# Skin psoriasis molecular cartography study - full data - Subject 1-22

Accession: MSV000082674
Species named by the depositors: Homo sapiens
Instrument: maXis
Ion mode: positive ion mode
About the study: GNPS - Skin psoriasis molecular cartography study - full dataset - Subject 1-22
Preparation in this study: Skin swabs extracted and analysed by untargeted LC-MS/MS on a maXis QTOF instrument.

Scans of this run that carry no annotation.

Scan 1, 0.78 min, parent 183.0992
peaks = [(90.9463, 13), (91.0514, 25), (92.0560, 23), (95.0562, 12), (97.9664, 13), (107.0470, 14), (110.9698, 13), (119.0510, 20), (123.0441, 64), (125.0558, 22), (128.9819, 24), (129.0709, 13), (130.0479, 13), (134.9620, 11), (136.0758, 204), (136.1067, 22), (137.0131, 18), (137.0786, 27), (138.0759, 18), (146.9966, 20), (147.0415, 20), (150.0479, 14), (155.0824, 18), (159.9639, 23), (160.0651, 14), (161.9705, 14), (163.0410, 16), (163.9617, 11), (165.0102, 60), (165.0546, 132), (165.0858, 27), (166.0588, 22), (167.0744, 15), (167.1098, 21), (177.9776, 17), (183.0998, 999)]

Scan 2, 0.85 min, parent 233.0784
peaks = [(95.0660, 58), (97.0695, 74), (101.0591, 45), (118.0887, 82), (137.0570, 71), (139.0736, 80), (153.1127, 65), (154.1198, 21), (157.0482, 50), (162.9694, 34), (171.0871, 42), (173.0806, 39), (179.0083, 77), (180.0711, 31), (184.0637, 70), (189.0406, 46), (199.1452, 31), (215.0812, 74), (215.1289, 36), (215.1483, 59), (216.0686, 31), (217.1036, 45), (217.1427, 81), (219.1459, 27), (233.0786, 999)]

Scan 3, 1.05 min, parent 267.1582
peaks = [(81.0678, 73), (107.0845, 25), (116.0167, 69), (117.0959, 80), (141.0922, 50), (145.1205, 50), (153.0882, 51), (165.0719, 59), (175.1283, 37), (181.0165, 62), (183.0976, 98), (189.0571, 27), (191.1101, 49), (209.0664, 75), (209.0871, 74), (210.1160, 104), (210.1863, 86), (221.0380, 26), (225.1304, 56), (232.1389, 60), (233.1392, 77), (249.0812, 22), (249.1346, 40), (250.0892, 39), (251.1228, 66), (251.1572, 35), (251.1868, 184), (251.2902, 47), (267.1552, 999)]

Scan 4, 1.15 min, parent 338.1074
peaks = [(137.0618, 54), (158.0750, 62), (166.1167, 38), (181.0812, 45), (183.0984, 63), (184.0938, 54), (188.0654, 57), (189.0954, 51), (197.0973, 43), (206.0935, 106), (207.0745, 33), (224.0692, 72), (225.1107, 40), (226.0657, 48), (229.0360, 41), (234.9776, 38), (236.0966, 24), (242.0572, 70), (243.9933, 50), (252.0596, 38), (258.0868, 60), (270.1299, 107), (275.0784, 50), (277.9695, 24), (291.1112, 80), (319.1985, 64), (319.2787, 40), (321.2343, 54), (322.0078, 72), (322.2437, 40), (323.2053, 55), (338.1110, 999)]

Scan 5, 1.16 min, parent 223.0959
peaks = [(109.0634, 70), (113.0598, 80), (116.9989, 46), (120.0799, 62), (122.1505, 33), (155.0697, 57), (157.1371, 76), (161.0973, 58), (163.1059, 47), (165.1145, 29), (166.0865, 170), (167.0852, 39), (177.1007, 93), (177.1201, 75), (181.1234, 72), (186.0792, 67), (187.1118, 38), (189.1004, 25), (205.1103, 38), (205.1452, 42), (205.1848, 62), (206.0001, 75), (207.1132, 58), (221.2066, 56), (223.0959, 999)]

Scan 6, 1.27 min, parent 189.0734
peaks = [(115.0537, 34), (118.0444, 44), (118.0670, 345), (126.9903, 46), (127.1106, 45), (129.1014, 31), (135.0888, 34), (137.0538, 37), (144.0821, 111), (145.0483, 34), (146.0603, 999), (146.8871, 48), (147.0650, 170), (148.0998, 15), (153.0070, 16), (153.0895, 97), (155.0673, 74), (155.1048, 38), (160.0434, 35), (160.0742, 16), (162.0056, 30), (162.0998, 34), (162.1336, 34), (170.0614, 174), (170.1269, 40), (170.9819, 29), (171.0956, 22), (171.1208, 39), (173.0737, 29), (173.1145, 69), (189.0750, 303)]

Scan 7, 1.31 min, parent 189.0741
peaks = [(91.0538, 39), (118.0641, 120), (119.0739, 34), (124.1229, 29), (127.0953, 45), (132.0913, 27), (137.0621, 29), (142.0674, 83), (143.0726, 70), (144.0397, 21), (144.0795, 322), (146.0583, 999), (146.8653, 15), (147.0630, 169), (149.9541, 35), (153.0135, 23), (153.0916, 22), (153.1168, 26), (170.0572, 83), (171.0190, 19), (171.0700, 31), (171.0999, 62), (173.0845, 41), (173.1120, 32), (189.0741, 219)]

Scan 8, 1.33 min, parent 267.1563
peaks = [(101.0615, 92), (114.0738, 125), (120.0810, 167), (131.0738, 94), (137.0624, 72), (149.0923, 165), (153.0502, 88), (155.0824, 66), (159.1188, 127), (170.0751, 100), (175.0991, 72), (175.1330, 182), (181.0690, 104), (182.1207, 120), (183.0992, 94), (185.0820, 101), (185.1104, 81), (188.0715, 100), (189.1054, 98), (193.1269, 90), (204.0778, 107), (205.1175, 78), (207.1016, 85), (209.0360, 75), (217.0864, 106), (219.0768, 67), (229.1442, 121), (231.1551, 100), (249.0630, 79), (249.1185, 156), (251.0983, 67), (251.1871, 150), (251.2310, 71), (260.0972, 116), (265.1391, 176), (267.1591, 999)]

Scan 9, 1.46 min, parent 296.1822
peaks = [(114.0911, 31), (115.0755, 36), (120.0821, 81), (121.0857, 47), (131.0876, 32), (136.0747, 56), (140.0681, 62), (141.1273, 49), (153.1387, 82), (163.1750, 36), (165.0939, 32), (165.1189, 66), (166.0850, 73), (174.0652, 45), (175.1135, 34), (182.0776, 36), (183.0985, 999), (184.0990, 49), (185.0219, 37), (221.9842, 62), (223.1054, 54), (231.1128, 79), (233.1020, 42), (233.8568, 35), (234.0925, 34), (235.0996, 43), (236.0323, 30), (241.1547, 59), (243.0730, 47), (254.0193, 45), (259.1693, 42), (261.1181, 30), (276.1650, 53), (278.2088, 32), (294.1381, 71), (296.1852, 62)]

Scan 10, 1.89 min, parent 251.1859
peaks = [(112.0818, 332), (115.0528, 364), (115.0742, 168), (116.1154, 388), (116.9658, 360), (117.0943, 415), (121.0388, 364), (129.0922, 388), (139.0360, 448), (147.0005, 332), (166.1341, 328), (167.0703, 272), (169.0851, 512), (178.9282, 224), (179.0275, 176), (180.0694, 368), (189.0940, 368), (191.1066, 328), (193.0341, 192), (193.0812, 999), (197.0168, 396), (199.1112, 412), (205.1328, 276), (209.1669, 336), (212.0866, 168), (214.1137, 340), (217.1426, 308), (219.0126, 308), (233.1206, 455), (233.1455, 196), (234.1377, 591), (234.1748, 264), (234.9520, 312), (235.1312, 364), (235.1612, 320), (249.1152, 212)]

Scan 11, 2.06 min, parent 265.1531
peaks = [(76.0392, 502), (91.0532, 476), (95.0874, 523), (101.0570, 627), (107.0851, 429), (109.0673, 743), (115.0755, 879), (117.0857, 586), (118.0488, 439), (120.0780, 450), (125.0982, 523), (130.0465, 523), (131.0465, 497), (146.0792, 654), (150.0706, 444), (155.0675, 444), (164.1627, 455), (166.0917, 455), (175.0701, 559), (181.1042, 565), (186.0706, 466), (193.0827, 418), (203.1141, 518), (207.0424, 444), (207.0974, 497), (210.1242, 424), (211.1288, 444), (212.0295, 424), (218.0907, 429), (221.1193, 408), (225.1587, 424), (227.0407, 486), (247.1294, 512), (248.1896, 455), (249.1459, 999), (250.1171, 633)]

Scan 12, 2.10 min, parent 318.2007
peaks = [(91.0349, 134), (107.0734, 189), (116.0677, 181), (137.0555, 126), (139.0420, 108), (140.1114, 132), (149.0590, 140), (150.0689, 237), (159.0727, 163), (167.1092, 165), (170.0668, 171), (175.0668, 121), (181.0475, 132), (182.0901, 108), (185.0775, 180), (191.0675, 117), (194.0556, 415), (197.0816, 416), (197.1315, 135), (200.1049, 941), (203.1364, 276), (205.0562, 129), (209.0836, 506), (210.0843, 197), (231.1410, 143), (236.0040, 138), (262.0638, 121), (263.0897, 339), (274.1136, 109), (281.1010, 329), (281.1422, 158), (282.1112, 130), (294.0764, 166), (300.1847, 302), (311.1757, 107), (318.2012, 999)]

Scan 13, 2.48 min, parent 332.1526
peaks = [(94.0753, 30), (102.0941, 32), (105.0351, 27), (107.0467, 23), (107.0891, 28), (113.0597, 25), (131.0814, 26), (143.1100, 38), (149.0609, 999), (150.0619, 113), (151.0819, 32), (153.0525, 24), (157.1025, 24), (159.0740, 22), (195.1125, 23), (198.0883, 34), (199.0945, 36), (199.1493, 28), (201.1205, 30), (211.0597, 30), (224.0595, 26), (228.1589, 34), (230.1347, 36), (243.1703, 22), (258.0370, 22), (263.1454, 23), (273.1804, 34), (274.0573, 24), (279.1708, 23), (279.2264, 24), (296.1542, 22), (296.2252, 25), (313.0793, 38), (313.1271, 25), (313.1885, 37), (330.2251, 40)]

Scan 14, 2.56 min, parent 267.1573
peaks = [(95.0843, 28), (99.0419, 63), (101.0563, 24), (117.0932, 24), (123.0798, 39), (129.0690, 20), (131.0456, 29), (141.0994, 28), (145.0645, 23), (150.0502, 20), (150.1022, 21), (153.0857, 20), (160.0745, 21), (167.1049, 40), (176.1011, 21), (177.0074, 22), (177.0542, 21), (177.0878, 19), (187.0770, 23), (187.0970, 20), (189.0940, 39), (189.1297, 27), (199.0789, 20), (204.1394, 27), (209.1145, 26), (213.1196, 27), (231.1366, 83), (233.1122, 26), (238.9930, 21), (248.1429, 35), (249.1105, 85), (249.1492, 99), (250.0815, 24), (251.1519, 33), (265.1390, 26), (267.1556, 999)]

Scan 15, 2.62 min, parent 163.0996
peaks = [(80.0484, 34), (94.0660, 28), (105.0332, 90), (108.0781, 42), (109.1044, 31), (109.1465, 31), (115.0512, 28), (115.0757, 31), (116.0552, 48), (121.0607, 43), (121.0999, 31), (122.0951, 153), (123.0371, 39), (131.0495, 223), (132.0443, 52), (142.0633, 43), (154.0632, 28), (158.0567, 31), (158.0924, 30), (159.0668, 58), (160.0733, 143), (161.0794, 47), (163.0990, 999)]

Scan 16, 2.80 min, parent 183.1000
peaks = [(80.0568, 42), (85.0642, 62), (93.0721, 43), (97.9688, 49), (123.0442, 245), (123.0655, 76), (123.1200, 30), (125.0588, 106), (133.0644, 77), (137.0947, 43), (137.1353, 31), (138.0978, 50), (140.0475, 43), (147.0806, 91), (149.0735, 43), (159.9652, 48), (159.9994, 33), (163.0959, 48), (164.8311, 20), (165.0932, 123), (165.1262, 44), (167.1081, 41), (173.0264, 59), (173.0715, 53), (183.1010, 999)]

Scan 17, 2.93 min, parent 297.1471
peaks = [(103.0827, 74), (107.0467, 70), (133.0629, 175), (181.0477, 73), (182.0759, 133), (195.0770, 104), (197.1153, 92), (206.0715, 109), (207.0803, 143), (209.0994, 96), (211.0758, 448), (212.0799, 141), (219.0779, 223), (221.0956, 89), (221.1209, 79), (223.0714, 231), (223.1123, 118), (224.0759, 74), (225.0898, 101), (233.0967, 118), (235.0827, 94), (237.0923, 358), (238.0987, 220), (239.0948, 80), (247.1111, 71), (250.0972, 137), (251.1093, 82), (252.1107, 74), (253.1235, 94), (261.1282, 225), (277.1194, 77), (279.1387, 999), (280.1438, 191), (281.1790, 76), (295.1288, 88), (295.1604, 184)]

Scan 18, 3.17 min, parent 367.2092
peaks = [(99.0815, 47), (102.0968, 25), (117.0912, 67), (148.0475, 35), (151.1146, 27), (167.1055, 39), (169.0974, 34), (171.1042, 26), (175.1291, 31), (177.1112, 36), (191.1409, 46), (205.1212, 37), (207.0989, 29), (211.0943, 34), (211.1332, 36), (218.1299, 423), (219.1307, 50), (234.1966, 26), (236.1389, 999), (237.1399, 179), (241.1000, 39), (263.1625, 28), (267.1566, 31), (307.1904, 26), (313.1848, 33), (315.1591, 26), (331.3108, 30), (333.1556, 36), (336.1036, 25), (349.1742, 77), (349.2644, 32), (351.1817, 67), (351.2099, 31), (365.1388, 136), (365.1958, 291), (367.2105, 960)]

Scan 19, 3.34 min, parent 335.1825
peaks = [(107.0538, 58), (113.0599, 60), (125.0580, 91), (139.1121, 63), (141.1132, 37), (145.0851, 44), (149.0608, 122), (149.0943, 37), (160.9930, 44), (163.1326, 51), (166.1004, 38), (177.0949, 38), (179.1032, 41), (181.1337, 69), (207.1212, 39), (211.1317, 40), (214.1262, 46), (223.0715, 39), (247.1379, 40), (251.1777, 39), (253.1381, 44), (257.0717, 45), (275.0885, 44), (277.1016, 49), (283.1029, 39), (286.1627, 40), (290.2268, 56), (299.1496, 79), (299.1726, 61), (301.1606, 84), (309.0652, 39), (317.1742, 85), (319.2780, 46), (333.1342, 68), (333.1706, 49), (335.1832, 999)]

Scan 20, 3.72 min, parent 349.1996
peaks = [(91.0548, 36), (99.0885, 44), (109.0672, 41), (120.0825, 33), (123.0791, 44), (125.0593, 30), (127.0758, 43), (128.1134, 53), (137.0616, 42), (153.0894, 73), (161.1337, 34), (166.0840, 30), (167.1048, 68), (168.1101, 31), (207.1398, 36), (209.0244, 32), (211.1327, 52), (213.1148, 41), (219.1015, 30), (225.1308, 36), (267.1631, 51), (279.2025, 38), (281.1775, 31), (291.1675, 35), (293.1811, 30), (305.1067, 32), (311.1271, 39), (313.1682, 59), (315.2217, 30), (331.1851, 59), (333.2080, 48), (333.2932, 33), (347.1404, 30), (347.1873, 94), (347.2678, 65), (349.1984, 999)]

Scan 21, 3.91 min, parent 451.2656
peaks = [(125.0946, 32), (126.1034, 25), (133.0812, 26), (135.0790, 22), (141.0531, 19), (151.0822, 24), (159.1147, 25), (165.1004, 31), (189.1125, 29), (209.1271, 20), (219.1039, 20), (227.1296, 35), (238.1147, 23), (245.1374, 93), (251.1259, 48), (257.0633, 20), (279.1225, 21), (307.1899, 30), (335.1834, 33), (391.2137, 25), (393.2256, 20), (393.2514, 21), (405.2356, 23), (413.2176, 30), (414.2214, 24), (415.2155, 20), (415.2393, 18), (416.2413, 25), (417.2249, 21), (417.2602, 26), (431.2296, 32), (432.2542, 27), (433.2501, 27), (435.2766, 25), (449.2497, 225), (451.2666, 999)]

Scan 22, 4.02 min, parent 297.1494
peaks = [(101.0612, 108), (107.0485, 142), (121.0996, 246), (123.0835, 132), (124.1147, 113), (125.1349, 94), (133.1002, 162), (143.0851, 119), (149.1294, 142), (167.1120, 108), (180.1477, 91), (183.1118, 98), (185.1377, 103), (191.1061, 101), (196.1174, 137), (199.0790, 145), (203.1049, 140), (211.0778, 113), (216.0809, 113), (219.0816, 115), (223.0768, 181), (226.0993, 107), (233.1271, 103), (237.0891, 203), (240.1365, 108), (259.1689, 98), (261.1629, 118), (261.1935, 157), (277.1776, 187), (279.1459, 258), (279.1772, 147), (280.1417, 98), (281.1764, 208), (295.1463, 316), (295.1950, 110), (297.1534, 999)]

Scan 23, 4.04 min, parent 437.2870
peaks = [(109.0919, 27), (115.0797, 20), (123.1075, 22), (139.0368, 19), (143.1105, 20), (174.1169, 20), (179.1069, 25), (181.0523, 19), (199.1339, 32), (217.1452, 25), (223.0925, 18), (233.0871, 18), (243.1556, 18), (249.1142, 18), (251.1618, 28), (253.1145, 18), (261.1595, 22), (267.2198, 23), (279.1548, 30), (280.1575, 19), (331.1606, 31), (332.4100, 21), (335.1048, 20), (357.1748, 19), (377.2400, 24), (383.2607, 20), (401.2143, 23), (401.2548, 32), (418.2215, 33), (419.1976, 24), (419.2803, 56), (420.2758, 28), (434.2758, 22), (435.2373, 301), (435.2701, 304), (437.2875, 999)]

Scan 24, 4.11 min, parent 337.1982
peaks = [(81.0275, 20), (83.0521, 16), (101.0577, 23), (106.0675, 14), (114.0667, 17), (127.1136, 14), (129.0683, 17), (133.0988, 16), (135.1157, 21), (157.0853, 15), (157.1245, 21), (158.0874, 13), (181.1261, 17), (203.1042, 13), (203.1437, 14), (207.0966, 14), (211.1390, 15), (227.0918, 16), (233.1168, 15), (268.0738, 15), (273.1821, 15), (277.1801, 17), (299.2200, 15), (302.1654, 14), (303.1595, 21), (303.1828, 16), (303.2608, 14), (307.0900, 20), (317.2118, 15), (318.1795, 15), (319.1826, 37), (321.1321, 13), (321.1711, 30), (335.1833, 86), (335.2157, 48), (337.1993, 999)]

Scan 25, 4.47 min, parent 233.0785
peaks = [(99.0409, 69), (99.0783, 80), (116.1037, 42), (119.0992, 48), (121.0610, 55), (125.0987, 80), (135.0926, 82), (150.9404, 74), (157.1226, 67), (172.1886, 40), (173.0800, 71), (173.1941, 30), (179.0667, 55), (187.0762, 54), (197.0857, 59), (197.1138, 71), (199.1316, 59), (215.0651, 40), (215.1392, 32), (216.1319, 76), (217.0995, 83), (217.1443, 999), (217.2174, 21), (218.1494, 69), (233.0792, 996)]

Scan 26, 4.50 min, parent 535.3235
peaks = [(119.0476, 27), (119.0872, 30), (127.0724, 31), (145.1032, 31), (149.0938, 30), (165.0916, 52), (175.1082, 38), (181.0451, 29), (184.0750, 35), (189.1171, 38), (194.1248, 38), (209.1248, 38), (249.1398, 46), (251.1279, 29), (291.1559, 48), (309.1640, 47), (325.1037, 32), (337.1051, 39), (349.1608, 29), (379.2120, 37), (419.2443, 48), (433.2740, 32), (449.2835, 35), (461.2084, 27), (477.2827, 30), (479.3004, 40), (498.2959, 32), (501.3116, 29), (515.2945, 30), (517.3005, 63), (517.3407, 34), (518.3005, 35), (519.3281, 102), (532.2933, 59), (533.3105, 438), (535.3235, 999)]

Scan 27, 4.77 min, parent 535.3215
peaks = [(143.1039, 64), (157.0900, 54), (167.1042, 57), (175.1129, 67), (193.1228, 62), (195.1387, 54), (225.1321, 66), (227.1302, 62), (235.1420, 58), (243.1149, 65), (245.1384, 48), (247.1371, 69), (250.1481, 52), (257.1575, 53), (261.1073, 49), (279.1662, 78), (321.1653, 49), (331.1586, 56), (334.2081, 49), (335.1793, 82), (341.1975, 49), (342.1998, 57), (357.1951, 76), (367.2257, 51), (387.2004, 68), (415.2401, 111), (477.2751, 83), (479.3318, 60), (499.2621, 49), (499.2997, 77), (516.3217, 54), (519.3258, 93), (532.3153, 51), (533.2721, 359), (533.3131, 570), (535.3228, 999)]

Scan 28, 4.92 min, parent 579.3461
peaks = [(125.0949, 53), (153.0910, 59), (191.1105, 66), (199.0981, 85), (213.1141, 200), (227.1277, 63), (265.1451, 54), (267.1540, 125), (270.1843, 68), (277.1744, 55), (279.1534, 60), (293.1665, 57), (333.2020, 68), (334.1765, 55), (337.1027, 64), (352.2650, 54), (363.2118, 128), (364.2133, 58), (365.1952, 56), (373.2037, 52), (377.2202, 52), (379.2090, 60), (383.2127, 60), (387.2074, 70), (401.2149, 54), (405.2308, 58), (425.2513, 153), (463.2699, 148), (505.3303, 148), (521.3104, 89), (543.2835, 118), (559.3527, 83), (561.3343, 56), (576.3370, 77), (577.3383, 605), (579.3477, 999)]

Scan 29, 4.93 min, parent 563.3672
peaks = [(125.0947, 29), (133.1001, 26), (135.0822, 42), (143.1049, 26), (157.0848, 37), (177.0514, 35), (200.1497, 29), (213.1124, 67), (217.1497, 35), (219.1036, 30), (227.1331, 79), (277.1469, 27), (278.2220, 31), (319.2251, 39), (327.1558, 27), (337.1061, 35), (361.1917, 30), (363.2394, 30), (371.1486, 108), (373.1859, 40), (383.2081, 28), (387.2044, 29), (401.2179, 74), (447.2825, 38), (448.2761, 38), (463.2689, 40), (489.3407, 27), (505.3141, 41), (527.3147, 76), (543.2725, 52), (543.3127, 40), (543.3837, 26), (545.3495, 57), (547.3530, 38), (561.3368, 265), (563.3665, 999)]

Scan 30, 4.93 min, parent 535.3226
peaks = [(123.0793, 51), (125.0630, 43), (127.1122, 35), (135.0429, 41), (151.1118, 41), (177.0578, 65), (184.0733, 179), (209.1570, 48), (227.1219, 35), (249.1451, 61), (267.1510, 37), (279.1590, 36), (309.1789, 47), (331.1956, 45), (333.2046, 92), (335.1811, 45), (337.1054, 44), (337.1578, 44), (338.1004, 40), (349.2011, 41), (363.1368, 36), (377.1868, 37), (394.2273, 56), (402.2219, 36), (419.2397, 151), (451.3072, 37), (477.2780, 61), (501.3251, 42), (515.3045, 69), (517.3222, 120), (518.3212, 208), (519.3264, 116), (532.2959, 65), (532.3637, 37), (533.3128, 443), (535.3229, 999)]

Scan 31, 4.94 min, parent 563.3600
peaks = [(125.0970, 31), (127.0738, 36), (171.1029, 30), (207.1392, 33), (209.1169, 33), (213.1122, 54), (217.1457, 60), (227.1250, 143), (231.1218, 37), (245.1383, 45), (251.1204, 39), (347.1816, 36), (361.2336, 36), (363.2154, 44), (371.1520, 87), (373.1854, 93), (402.2261, 34), (411.2812, 34), (415.2398, 74), (416.2307, 33), (421.2237, 36), (447.2772, 115), (448.2820, 31), (459.2779, 41), (507.3417, 31), (511.3632, 33), (525.2689, 35), (525.3096, 54), (529.3732, 33), (543.2772, 85), (545.3555, 36), (547.3722, 38), (560.3282, 41), (561.2623, 42), (561.3401, 386), (563.3602, 999)]

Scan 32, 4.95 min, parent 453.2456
peaks = [(93.0677, 29), (121.1017, 29), (135.1267, 35), (149.0865, 30), (150.0279, 33), (165.1239, 34), (179.1174, 32), (183.1037, 38), (193.1190, 44), (194.1255, 37), (199.1108, 29), (209.1123, 30), (221.1520, 50), (230.1270, 33), (233.1447, 29), (245.1401, 64), (274.1452, 34), (279.1911, 28), (289.1256, 28), (291.1324, 29), (305.1354, 37), (306.1532, 29), (335.1841, 31), (336.1878, 31), (356.1919, 32), (363.2112, 45), (383.1954, 36), (399.2325, 37), (419.2722, 40), (450.2581, 29), (450.3239, 34), (451.2393, 88), (451.2784, 251), (451.2949, 261), (451.4664, 31), (453.2453, 999)]

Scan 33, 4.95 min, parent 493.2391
peaks = [(99.0442, 15), (99.0786, 14), (107.0858, 18), (137.0727, 16), (152.1037, 14), (163.1131, 13), (165.1272, 15), (169.9944, 15), (170.1218, 15), (183.1052, 19), (189.1248, 22), (209.1535, 18), (223.1396, 14), (227.1394, 20), (228.1295, 13), (229.0771, 20), (233.0798, 14), (242.1717, 13), (249.1059, 39), (283.1667, 14), (285.1631, 13), (305.1371, 23), (311.1856, 13), (321.1806, 12), (419.2817, 15), (448.2349, 13), (455.2470, 17), (459.2636, 16), (459.2946, 25), (475.3061, 13), (477.2623, 16), (477.3130, 16), (490.3069, 21), (491.2560, 34), (491.2943, 74), (493.2416, 999)]

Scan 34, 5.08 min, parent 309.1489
peaks = [(97.0998, 174), (105.0694, 206), (109.1020, 99), (117.0905, 234), (121.0703, 103), (147.0789, 105), (147.1164, 147), (149.0937, 160), (149.1316, 99), (169.0834, 110), (179.0719, 108), (193.1233, 119), (209.1660, 136), (221.0986, 95), (221.1565, 146), (227.1585, 105), (228.1752, 119), (231.0530, 104), (233.1509, 108), (245.0673, 137), (245.1908, 95), (249.1891, 159), (263.0757, 139), (263.1407, 95), (269.1094, 111), (275.1954, 209), (275.2182, 115), (277.1169, 182), (291.1595, 131), (291.1961, 301), (292.1966, 171), (293.2153, 287), (294.1880, 105), (307.1418, 198), (307.1887, 217), (309.1471, 999)]

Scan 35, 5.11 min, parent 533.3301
peaks = [(125.0959, 244), (139.0738, 282), (157.0838, 242), (175.0959, 445), (184.0740, 337), (189.1101, 697), (203.1053, 283), (227.1307, 461), (231.1313, 296), (245.1393, 274), (267.1571, 226), (281.2672, 254), (291.1715, 242), (293.2130, 216), (299.1862, 258), (303.1553, 217), (307.1493, 291), (319.1866, 211), (343.1821, 317), (345.2302, 276), (355.2064, 367), (359.2457, 351), (373.2264, 999), (374.2302, 373), (387.2367, 919), (415.2838, 230), (417.2293, 280), (463.2720, 244), (499.2910, 703), (499.3280, 213), (515.3198, 805), (516.3237, 437), (517.3185, 314), (531.2831, 995), (531.3352, 671), (531.3698, 603)]

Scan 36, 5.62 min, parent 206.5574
peaks = [(105.0342, 999), (106.0373, 368), (143.1018, 80), (147.9808, 101), (149.0661, 125), (160.9936, 111), (162.1375, 139), (171.1124, 68), (178.9994, 119), (179.9605, 101), (187.1534, 106), (195.0433, 152), (197.0200, 271), (201.9919, 109), (204.0530, 200)]

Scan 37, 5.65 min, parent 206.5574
peaks = [(101.0593, 63), (105.0337, 999), (106.0321, 53), (147.0756, 45), (160.9916, 57), (161.0228, 42), (182.9765, 56), (189.1014, 70), (190.0906, 76), (204.0577, 60), (205.0539, 78)]

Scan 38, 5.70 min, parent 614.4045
peaks = [(175.1035, 60), (185.1156, 34), (193.1257, 48), (209.1180, 37), (213.1116, 126), (227.1294, 109), (241.1447, 52), (252.2702, 139), (253.1432, 43), (264.2650, 76), (282.2785, 999), (283.2812, 231), (300.2883, 818), (301.2920, 166), (315.1161, 36), (337.1035, 115), (337.2696, 44), (393.2273, 34), (401.2173, 63), (407.2545, 40), (411.2526, 63), (415.2324, 50), (429.2484, 109), (479.2755, 33), (561.3790, 35), (578.3702, 41), (579.2922, 35), (580.3098, 58), (581.3354, 90), (583.3587, 53), (595.3572, 39), (597.3301, 46), (599.3464, 95), (611.3071, 82), (611.3688, 36), (612.3519, 54)]

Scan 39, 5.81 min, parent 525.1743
peaks = [(101.0595, 56), (105.0677, 76), (125.0942, 51), (133.1005, 73), (147.1156, 53), (157.1209, 103), (163.1107, 52), (173.0849, 56), (175.1110, 52), (183.0789, 49), (184.0704, 68), (185.1197, 68), (207.1342, 46), (215.1337, 51), (217.1556, 62), (233.0732, 54), (245.1390, 50), (250.1906, 50), (259.1701, 62), (263.1237, 50), (283.1659, 69), (295.1878, 71), (301.1675, 44), (309.2159, 55), (324.2650, 67), (360.2748, 69), (422.2938, 54), (447.2988, 45), (473.3592, 125), (489.3513, 59), (491.3610, 75), (507.2882, 51), (510.3878, 63), (522.3504, 88), (523.3177, 153), (525.1698, 999)]

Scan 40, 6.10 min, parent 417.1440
peaks = [(117.0920, 29), (123.0784, 38), (151.1244, 27), (162.0729, 33), (163.1534, 29), (175.1485, 28), (189.1209, 35), (203.1813, 27), (211.1476, 26), (219.1430, 29), (225.1270, 29), (227.1268, 39), (228.1514, 35), (229.0631, 32), (229.1475, 46), (234.1217, 27), (245.1396, 39), (259.2128, 26), (273.0271, 73), (283.1722, 34), (289.1422, 32), (290.1844, 28), (291.0380, 32), (298.1785, 26), (336.3007, 32), (355.2582, 49), (364.3672, 31), (385.2136, 31), (398.2701, 47), (409.2141, 31), (414.3006, 28), (415.2205, 34), (415.2518, 65), (415.2963, 29), (415.3410, 30), (417.1432, 999)]
